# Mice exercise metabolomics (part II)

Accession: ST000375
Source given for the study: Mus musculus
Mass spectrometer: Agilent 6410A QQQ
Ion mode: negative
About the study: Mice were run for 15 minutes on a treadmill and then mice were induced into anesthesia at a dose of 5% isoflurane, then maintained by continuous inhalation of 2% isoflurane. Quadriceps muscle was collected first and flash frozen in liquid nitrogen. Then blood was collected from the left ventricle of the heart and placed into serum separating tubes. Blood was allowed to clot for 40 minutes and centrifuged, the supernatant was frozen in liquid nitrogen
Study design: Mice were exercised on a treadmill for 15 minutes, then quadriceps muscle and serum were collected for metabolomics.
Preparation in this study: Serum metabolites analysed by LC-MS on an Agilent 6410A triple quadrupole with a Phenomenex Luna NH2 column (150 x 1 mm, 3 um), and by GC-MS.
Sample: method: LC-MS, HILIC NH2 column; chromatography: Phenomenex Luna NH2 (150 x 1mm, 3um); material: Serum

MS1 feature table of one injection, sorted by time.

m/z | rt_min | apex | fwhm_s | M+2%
457.917 | 15.20 | 1.5e3 | 11 | -
503.278 | 15.20 | 1.2e3 | 16 | -
160.011 | 15.20 | 1.1e3 | 10 | -
273.092 | 15.20 | 1.1e3 | 13 | -
475.926 | 15.20 | 1.1e3 | 15 | -
711.050 | 15.20 | 1.1e3 | 12 | -
673.100 | 15.20 | 1.0e3 | 10 | -
94.983 | 15.20 | 9.2e2 | 16 | -
128.040 | 15.21 | 2.4e3 | 14 | -
727.030 | 15.21 | 2.2e3 | 11 | 41
254.076 | 15.21 | 2.0e3 | 12 | -
228.101 | 15.21 | 1.6e3 | 12 | -
176.049 | 15.21 | 1.3e3 | 15 | -
495.889 | 15.21 | 1.2e3 | 14 | -
177.039 | 15.21 | 1.2e3 | 15 | -
260.089 | 15.21 | 1.0e3 | 11 | -
312.799 | 15.21 | 9.8e2 | 9 | -
276.055 | 15.21 | 9.2e2 | 31 | -
802.952 | 15.21 | 8.6e2 | 8 | -
143.050 | 15.23 | 2.8e3 | 11 | -
455.921 | 15.23 | 1.8e3 | 14 | -
248.051 | 15.23 | 1.3e3 | 19 | -
477.919 | 15.23 | 1.1e3 | 14 | -
567.825 | 15.23 | 1.1e3 | 18 | -
260.093 | 15.23 | 1.1e3 | 9 | -
515.287 | 15.23 | 1.1e3 | 30 | -
800.961 | 15.23 | 9.9e2 | 9 | -
493.893 | 15.25 | 2.8e3 | 14 | -
487.285 | 15.25 | 2.5e3 | 58 | -
418.972 | 15.25 | 1.5e3 | 16 | -
329.075 | 15.25 | 1.2e3 | 9 | -
501.266 | 15.25 | 8.9e2 | 27 | -
455.926 | 15.26 | 2.0e3 | 10 | -
366.018 | 15.26 | 1.2e3 | 8 | -
388.135 | 15.26 | 1.1e3 | 19 | -
256.242 | 15.26 | 1.1e3 | 15 | -
513.297 | 15.26 | 8.7e2 | 18 | -
714.166 | 15.28 | 2.5e3 | 22 | -
228.850 | 15.28 | 1.2e3 | 24 | -
304.064 | 15.28 | 1.1e3 | 43 | -
345.088 | 15.30 | 2.3e3 | 17 | -
331.109 | 15.30 | 1.1e3 | 20 | -
488.279 | 15.30 | 9.2e2 | 12 | -
503.271 | 15.31 | 1.2e3 | 21 | -
752.124 | 15.31 | 9.6e2 | 25 | -
258.926 | 15.31 | 9.1e2 | 15 | -
263.051 | 15.33 | 1.0e3 | 9 | -
171.144 | 15.33 | 8.9e2 | 11 | -
470.259 | 15.35 | 1.4e3 | 21 | -
261.062 | 15.35 | 1.3e3 | 26 | -
330.081 | 15.35 | 9.7e2 | 28 | -
225.103 | 15.35 | 9.2e2 | 14 | -
197.811 | 15.38 | 3.0e3 | 54 | -
459.265 | 15.40 | 1.2e3 | 11 | -
445.237 | 15.41 | 1.6e3 | 11 | -
232.928 | 15.43 | 2.7e3 | 17 | -
210.930 | 15.45 | 1.4e3 | 22 | -
136.897 | 15.45 | 1.2e3 | 11 | -
162.842 | 15.46 | 1.6e3 | 55 | -
136.938 | 15.46 | 1.1e3 | 9 | -
187.100 | 15.46 | 1.1e3 | 13 | -
171.139 | 15.46 | 9.7e2 | 12 | -
325.024 | 15.48 | 2.0e3 | 11 | -
343.216 | 15.48 | 1.5e3 | 8 | -
199.807 | 15.50 | 1.6e3 | 71 | -
327.019 | 15.50 | 1.1e3 | 29 | -
154.946 | 15.51 | 3.6e3 | 44 | -
389.183 | 15.51 | 2.1e3 | 8 | -
489.281 | 15.51 | 1.1e3 | 27 | -
329.197 | 15.51 | 1.0e3 | 9 | -
255.236 | 15.53 | 4.3e3 | 60 | -
315.183 | 15.53 | 1.5e3 | 8 | -
136.892 | 15.53 | 1.1e3 | 12 | -
433.290 | 15.53 | 1.0e3 | 18 | -
375.171 | 15.55 | 1.5e3 | 11 | -
288.911 | 15.55 | 9.6e2 | 27 | -
112.898 | 15.58 | 9.8e2 | 35 | -
168.915 | 15.58 | 9.1e2 | 42 | -
176.048 | 15.60 | 1.3e3 | 21 | -
285.103 | 15.60 | 1.2e3 | 59 | -
132.940 | 15.61 | 2.5e3 | 40 | -
248.045 | 15.63 | 1.9e3 | 49 | -
256.238 | 15.63 | 1.0e3 | 53 | -
134.898 | 15.65 | 3.7e3 | 41 | -
116.963 | 15.65 | 1.5e3 | 29 | -
331.114 | 15.65 | 1.1e3 | 13 | -
92.931 | 15.65 | 8.7e2 | 14 | -
325.021 | 15.66 | 2.2e3 | 11 | -
259.129 | 15.68 | 1.5e3 | 7 | -
470.257 | 15.68 | 1.3e3 | 27 | -
258.923 | 15.68 | 1.1e3 | 22 | -
206.869 | 15.68 | 8.8e2 | 22 | -
318.079 | 15.68 | 8.6e2 | 14 | -
245.114 | 15.70 | 1.4e3 | 5 | -
433.296 | 15.70 | 1.0e3 | 24 | -
171.141 | 15.70 | 1.0e3 | 7 | -
261.058 | 15.71 | 1.8e3 | 25 | -
274.055 | 15.71 | 1.8e3 | 65 | -
263.049 | 15.71 | 1.1e3 | 11 | -
210.930 | 15.73 | 1.7e3 | 14 | -
250.985 | 15.73 | 1.2e3 | 14 | -
331.110 | 15.75 | 1.1e3 | 21 | -
199.174 | 15.75 | 9.2e2 | 28 | -
256.236 | 15.76 | 9.9e2 | 8 | -
246.893 | 15.76 | 9.2e2 | 14 | -
325.023 | 15.78 | 2.2e3 | 14 | -
115.079 | 15.78 | 1.0e3 | 46 | -
208.937 | 15.80 | 2.9e3 | 47 | -
132.942 | 15.80 | 2.5e3 | 6 | -
399.105 | 15.80 | 2.5e3 | 8 | -
114.929 | 15.80 | 1.3e3 | 50 | -
250.981 | 15.80 | 1.3e3 | 56 | -
112.901 | 15.80 | 1.0e3 | 16 | -
294.820 | 15.80 | 9.3e2 | 10 | -
339.037 | 15.81 | 1.3e3 | 46 | -
232.926 | 15.83 | 3.6e3 | 27 | -
503.278 | 15.83 | 9.0e2 | 22 | -
347.100 | 15.83 | 8.8e2 | 9 | -
330.085 | 15.83 | 8.6e2 | 6 | -
288.911 | 15.85 | 1.1e3 | 16 | -
188.059 | 15.86 | 3.8e3 | 8 | -
154.917 | 15.86 | 2.9e3 | 10 | -
210.927 | 15.86 | 1.9e3 | 15 | -
261.066 | 15.86 | 1.5e3 | 7 | -
156.992 | 15.86 | 1.4e3 | 10 | -
205.073 | 15.86 | 1.3e3 | 7 | -
310.794 | 15.86 | 1.1e3 | 6 | -
285.099 | 15.86 | 1.1e3 | 6 | -
228.851 | 15.86 | 1.0e3 | 15 | -
325.172 | 15.90 | 1.1e3 | 18 | -
230.848 | 15.90 | 1.1e3 | 36 | -
243.160 | 15.90 | 1.0e3 | 9 | -
130.053 | 15.91 | 3.4e3 | 8 | -
136.935 | 15.91 | 1.0e3 | 20 | -
238.979 | 15.93 | 1.7e3 | 6 | -
130.994 | 15.93 | 1.0e3 | 5 | -
211.058 | 15.95 | 2.1e3 | 9 | -
286.914 | 15.95 | 2.1e3 | 50 | -
215.133 | 15.96 | 2.7e3 | 8 | -
197.813 | 15.96 | 2.2e3 | 6 | -
204.044 | 15.96 | 1.7e3 | 5 | -
161.051 | 15.98 | 2.2e3 | 9 | -
157.127 | 15.98 | 1.7e3 | 12 | -
110.903 | 15.98 | 1.3e3 | 6 | -
159.071 | 15.98 | 1.2e3 | 6 | -
651.099 | 15.98 | 8.8e2 | 7 | -
313.052 | 16.00 | 1.9e3 | 7 | -
238.987 | 16.00 | 1.4e3 | 8 | -
177.049 | 16.01 | 1.6e3 | 8 | -
134.939 | 16.03 | 1.1e3 | 9 | -
131.003 | 16.03 | 1.0e3 | 9 | -
143.116 | 16.03 | 1.0e3 | 11 | -
136.902 | 16.03 | 9.7e2 | 13 | -
193.066 | 16.03 | 9.6e2 | 4 | -
638.074 | 16.05 | 1.8e3 | 6 | -
310.805 | 16.05 | 9.4e2 | 5 | -
162.850 | 16.05 | 9.1e2 | 9 | -
112.907 | 16.05 | 8.5e2 | 11 | -
117.027 | 16.06 | 1.6e3 | 7 | -
61.001 | 16.06 | 1.2e3 | 20 | -
170.981 | 16.08 | 2.9e3 | 7 | -
236.999 | 16.08 | 2.1e3 | 8 | -
136.037 | 16.08 | 1.6e3 | 7 | -
220.896 | 16.08 | 1.3e3 | 26 | -
192.966 | 16.08 | 9.5e2 | 8 | -
94.990 | 16.08 | 9.4e2 | 15 | -
244.914 | 16.08 | 9.3e2 | 8 | -
74.034 | 16.10 | 2.4e3 | 7 | -
275.033 | 16.10 | 1.9e3 | 5 | -
283.276 | 16.10 | 1.8e3 | 10 | -
307.088 | 16.10 | 1.1e3 | 12 | -
624.058 | 16.11 | 2.3e3 | 8 | -
188.913 | 16.11 | 1.4e3 | 20 | -
110.909 | 16.11 | 1.3e3 | 12 | -
171.150 | 16.11 | 1.0e3 | 10 | -
241.013 | 16.11 | 8.8e2 | 9 | -
255.243 | 16.13 | 3.7e3 | 15 | -
236.871 | 16.13 | 2.6e3 | 24 | -
564.071 | 16.13 | 1.5e3 | 7 | -
157.001 | 16.13 | 1.2e3 | 7 | -
108.911 | 16.13 | 1.2e3 | 16 | -
114.936 | 16.13 | 1.1e3 | 12 | -
536.077 | 16.13 | 9.7e2 | 5 | -
248.983 | 16.15 | 4.1e3 | 15 | -
572.086 | 16.15 | 2.8e3 | 7 | -
138.951 | 16.15 | 1.3e3 | 12 | -
238.870 | 16.15 | 9.4e2 | 11 | -
258.932 | 16.15 | 8.9e2 | 16 | -
188.991 | 16.16 | 1.3e3 | 10 | -
136.944 | 16.16 | 1.0e3 | 17 | -
59.022 | 16.18 | 2.4e3 | 17 | -
208.078 | 16.18 | 8.7e2 | 11 | -
176.056 | 16.20 | 1.1e3 | 13 | -
644.033 | 16.21 | 3.2e3 | 6 | 14
304.950 | 16.21 | 2.2e3 | 9 | -
459.039 | 16.21 | 1.6e3 | 8 | -
243.038 | 16.21 | 1.6e3 | 10 | -
156.998 | 16.21 | 1.4e3 | 15 | -
174.058 | 16.21 | 1.0e3 | 9 | -
628.063 | 16.21 | 1.0e3 | 8 | -
206.879 | 16.21 | 8.5e2 | 15 | -
78.965 | 16.23 | 1.7e3 | 13 | -
560.086 | 16.23 | 1.5e3 | 9 | -
116.966 | 16.23 | 1.4e3 | 22 | -
496.991 | 16.23 | 1.4e3 | 6 | -
307.081 | 16.23 | 1.0e3 | 19 | -
306.996 | 16.23 | 9.9e2 | 8 | -
376.883 | 16.23 | 8.8e2 | 7 | -
248.977 | 16.25 | 3.6e3 | 38 | -
338.981 | 16.26 | 2.1e3 | 9 | -
283.270 | 16.26 | 1.8e3 | 18 | -
487.293 | 16.26 | 1.6e3 | 19 | -
476.179 | 16.26 | 1.2e3 | 8 | -
358.103 | 16.26 | 1.1e3 | 14 | -
211.006 | 16.28 | 1.9e3 | 7 | -
234.923 | 16.28 | 1.0e3 | 25 | -
162.845 | 16.28 | 1.0e3 | 12 | -
340.976 | 16.28 | 9.8e2 | 6 | -
822.105 | 16.30 | 1.7e3 | 8 | -
197.814 | 16.30 | 1.7e3 | 9 | -
264.046 | 16.30 | 1.3e3 | 6 | -
147.033 | 16.30 | 1.3e3 | 14 | -
495.066 | 16.30 | 1.2e3 | 6 | -
349.052 | 16.30 | 9.2e2 | 6 | -
173.964 | 16.30 | 9.2e2 | 13 | -
114.931 | 16.30 | 8.5e2 | 10 | -
259.029 | 16.31 | 3.9e3 | 12 | -
138.946 | 16.31 | 1.3e3 | 19 | -
127.080 | 16.33 | 2.9e3 | 10 | -
603.005 | 16.33 | 2.4e3 | 7 | -
160.849 | 16.33 | 1.2e3 | 14 | -
463.042 | 16.33 | 1.0e3 | 10 | -
425.085 | 16.35 | 3.7e3 | 9 | 14
127.084 | 16.35 | 2.5e3 | 6 | -
325.024 | 16.35 | 1.7e3 | 12 | -
171.143 | 16.35 | 1.0e3 | 9 | -
233.929 | 16.35 | 9.4e2 | 11 | -
157.132 | 16.36 | 1.7e3 | 23 | -
172.895 | 16.36 | 1.0e3 | 10 | -
286.915 | 16.38 | 2.8e3 | 8 | 53
60.996 | 16.38 | 1.5e3 | 31 | -
118.949 | 16.38 | 1.3e3 | 8 | -
285.108 | 16.38 | 1.0e3 | 27 | -
305.053 | 16.38 | 1.0e3 | 15 | -
173.961 | 16.38 | 9.6e2 | 16 | -
172.889 | 16.38 | 8.7e2 | 33 | -
154.951 | 16.40 | 3.4e3 | 6 | -
210.935 | 16.40 | 2.4e3 | 26 | -
208.860 | 16.40 | 1.5e3 | 8 | -
143.111 | 16.40 | 1.0e3 | 21 | -
157.126 | 16.41 | 1.7e3 | 42 | -
193.060 | 16.41 | 1.1e3 | 27 | -
327.019 | 16.41 | 1.0e3 | 10 | -
420.016 | 16.41 | 9.9e2 | 6 | -
190.894 | 16.41 | 8.9e2 | 8 | -
395.980 | 16.43 | 2.5e3 | 7 | -
397.975 | 16.43 | 1.4e3 | 11 | -
220.890 | 16.43 | 1.4e3 | 28 | -
344.036 | 16.43 | 1.2e3 | 29 | -
255.238 | 16.45 | 3.8e3 | 15 | -
360.008 | 16.45 | 1.8e3 | 6 | -
339.038 | 16.46 | 1.5e3 | 28 | -
250.984 | 16.46 | 1.4e3 | 16 | -
188.908 | 16.46 | 1.1e3 | 17 | -
108.904 | 16.46 | 9.1e2 | 23 | -
72.973 | 16.48 | 9.4e2 | 26 | -
154.945 | 16.50 | 3.6e3 | 6 | -
487.285 | 16.50 | 2.4e3 | 32 | -
330.082 | 16.50 | 9.0e2 | 5 | -
286.919 | 16.51 | 3.2e3 | 26 | -
59.017 | 16.51 | 2.6e3 | 68 | -
94.987 | 16.51 | 1.1e3 | 9 | -
154.917 | 16.53 | 2.3e3 | 11 | -
274.054 | 16.53 | 2.1e3 | 31 | -
596.023 | 16.53 | 1.4e3 | 25 | -
398.956 | 16.55 | 3.2e3 | 6 | -
434.919 | 16.55 | 2.2e3 | 9 | -
489.281 | 16.55 | 1.3e3 | 49 | -
176.051 | 16.55 | 1.1e3 | 27 | -
354.049 | 16.55 | 8.6e2 | 11 | -
401.012 | 16.56 | 1.1e3 | 8 | -
647.072 | 16.56 | 1.1e3 | 6 | -
515.290 | 16.56 | 9.6e2 | 12 | -
249.039 | 16.58 | 4.3e3 | 23 | -
380.988 | 16.58 | 1.6e3 | 8 | -
685.110 | 16.58 | 1.4e3 | 6 | -
670.094 | 16.58 | 1.3e3 | 7 | -
176.048 | 16.58 | 1.2e3 | 41 | -
258.923 | 16.58 | 1.2e3 | 22 | -
436.914 | 16.58 | 1.1e3 | 7 | -
382.988 | 16.58 | 1.0e3 | 9 | -
285.103 | 16.58 | 9.7e2 | 9 | -
138.981 | 16.58 | 8.9e2 | 16 | -
399.033 | 16.60 | 3.9e3 | 8 | -
337.063 | 16.60 | 1.3e3 | 8 | -
258.928 | 16.60 | 1.1e3 | 21 | -
388.139 | 16.60 | 9.5e2 | 9 | -
435.010 | 16.61 | 3.7e3 | 8 | -
708.134 | 16.61 | 1.5e3 | 7 | -
457.947 | 16.61 | 1.3e3 | 8 | -
138.943 | 16.61 | 1.3e3 | 16 | -
404.014 | 16.61 | 1.2e3 | 10 | -
363.082 | 16.61 | 1.1e3 | 4 | -
472.964 | 16.61 | 1.1e3 | 7 | -
495.916 | 16.61 | 1.0e3 | 8 | -
330.079 | 16.61 | 9.4e2 | 12 | -
693.121 | 16.61 | 9.0e2 | 7 | -
193.056 | 16.61 | 8.9e2 | 46 | -
746.095 | 16.61 | 8.7e2 | 5 | -
421.986 | 16.63 | 2.7e3 | 9 | -
437.006 | 16.63 | 1.8e3 | 8 | -
134.049 | 16.63 | 1.5e3 | 6 | -
156.991 | 16.63 | 1.2e3 | 64 | -
421.002 | 16.63 | 1.2e3 | 8 | -
94.984 | 16.63 | 1.0e3 | 47 | -
439.051 | 16.63 | 1.0e3 | 6 | -
404.020 | 16.63 | 9.8e2 | 7 | -
368.042 | 16.63 | 9.7e2 | 6 | -
488.285 | 16.63 | 9.1e2 | 30 | -
345.092 | 16.65 | 1.6e3 | 33 | -
503.278 | 16.65 | 1.1e3 | 40 | -
141.018 | 16.65 | 1.1e3 | 30 | -
470.260 | 16.66 | 1.5e3 | 35 | -
110.902 | 16.66 | 1.4e3 | 28 | -
261.060 | 16.68 | 1.8e3 | 34 | -
160.844 | 16.68 | 1.4e3 | 12 | -
327.022 | 16.68 | 1.3e3 | 18 | -
154.942 | 16.70 | 3.8e3 | 10 | -
254.984 | 16.70 | 2.2e3 | 6 | -
162.839 | 16.70 | 1.1e3 | 10 | -
233.926 | 16.70 | 1.1e3 | 13 | -
114.928 | 16.70 | 1.0e3 | 29 | -
433.298 | 16.70 | 9.7e2 | 52 | -
286.914 | 16.71 | 3.4e3 | 20 | -
132.941 | 16.71 | 2.6e3 | 45 | -
255.823 | 16.71 | 1.1e3 | 8 | -
250.982 | 16.71 | 1.0e3 | 11 | -
116.964 | 16.71 | 1.0e3 | 14 | -
171.140 | 16.71 | 9.2e2 | 15 | -
195.813 | 16.73 | 2.2e3 | 11 | -
283.267 | 16.73 | 1.9e3 | 33 | -
1198.569 | 16.73 | 1.9e3 | 3 | -
136.936 | 16.73 | 1.3e3 | 9 | -
209.936 | 16.73 | 9.1e2 | 5 | -
255.235 | 16.75 | 4.2e3 | 71 | -
197.810 | 16.75 | 2.6e3 | 9 | -
199.807 | 16.75 | 1.5e3 | 7 | -
1187.380 | 16.76 | 3.4e3 | 13 | -
288.912 | 16.76 | 1.6e3 | 20 | -
1082.791 | 16.78 | 2.3e3 | 8 | -
1185.676 | 16.78 | 1.7e3 | 7 | -
143.110 | 16.78 | 9.9e2 | 27 | -
1079.152 | 16.80 | 4.0e3 | 8 | -
1077.703 | 16.80 | 2.1e3 | 12 | -
997.394 | 16.80 | 1.8e3 | 9 | -
611.147 | 16.80 | 9.7e2 | 20 | -
288.828 | 16.80 | 9.3e2 | 18 | -
138.941 | 16.80 | 8.6e2 | 15 | -
1196.970 | 16.81 | 2.5e3 | 8 | -
272.869 | 16.81 | 2.0e3 | 52 | -
190.895 | 16.81 | 1.5e3 | 24 | -
1187.685 | 16.81 | 1.4e3 | 10 | -
992.490 | 16.81 | 1.3e3 | 12 | -
308.828 | 16.81 | 9.5e2 | 5 | -
172.901 | 16.83 | 2.2e3 | 58 | -
1198.960 | 16.83 | 1.9e3 | 6 | -
212.909 | 16.83 | 9.9e2 | 8 | -
1199.394 | 16.83 | 9.8e2 | 7 | -
118.954 | 16.85 | 1.3e3 | 49 | -
312.814 | 16.85 | 9.8e2 | 11 | -
286.838 | 16.85 | 9.8e2 | 12 | -
1089.984 | 16.86 | 1.2e3 | 15 | -
308.833 | 16.86 | 1.0e3 | 8 | -
1098.798 | 16.86 | 9.9e2 | 5 | -
310.821 | 16.86 | 9.7e2 | 8 | -
1097.063 | 16.88 | 9.3e2 | 8 | -
312.887 | 16.90 | 2.1e3 | 10 | -
1187.581 | 16.90 | 1.2e3 | 11 | -
294.878 | 16.90 | 8.8e2 | 17 | -
426.790 | 16.90 | 8.6e2 | 33 | -
350.832 | 16.91 | 1.7e3 | 8 | -
292.869 | 16.91 | 1.5e3 | 16 | -
1193.280 | 16.93 | 3.1e3 | 12 | -
286.836 | 16.93 | 9.0e2 | 29 | -
283.265 | 16.95 | 1.9e3 | 28 | -
285.105 | 16.95 | 1.1e3 | 19 | -
256.239 | 16.95 | 9.9e2 | 29 | -
134.895 | 16.98 | 2.0e3 | 12 | -
442.768 | 16.98 | 1.3e3 | 43 | -
133.012 | 16.98 | 8.8e2 | 19 | -
291.032 | 17.00 | 3.6e3 | 48 | -
909.854 | 17.00 | 2.3e3 | 10 | -
308.829 | 17.00 | 1.0e3 | 12 | -
306.836 | 17.01 | 1.5e3 | 54 | -
624.727 | 17.03 | 1.4e3 | 43 | -
444.764 | 17.05 | 9.9e2 | 17 | -
305.049 | 17.06 | 1.8e3 | 38 | -
230.917 | 17.06 | 1.4e3 | 18 | -
157.125 | 17.08 | 1.4e3 | 41 | -
490.772 | 17.08 | 1.0e3 | 8 | -
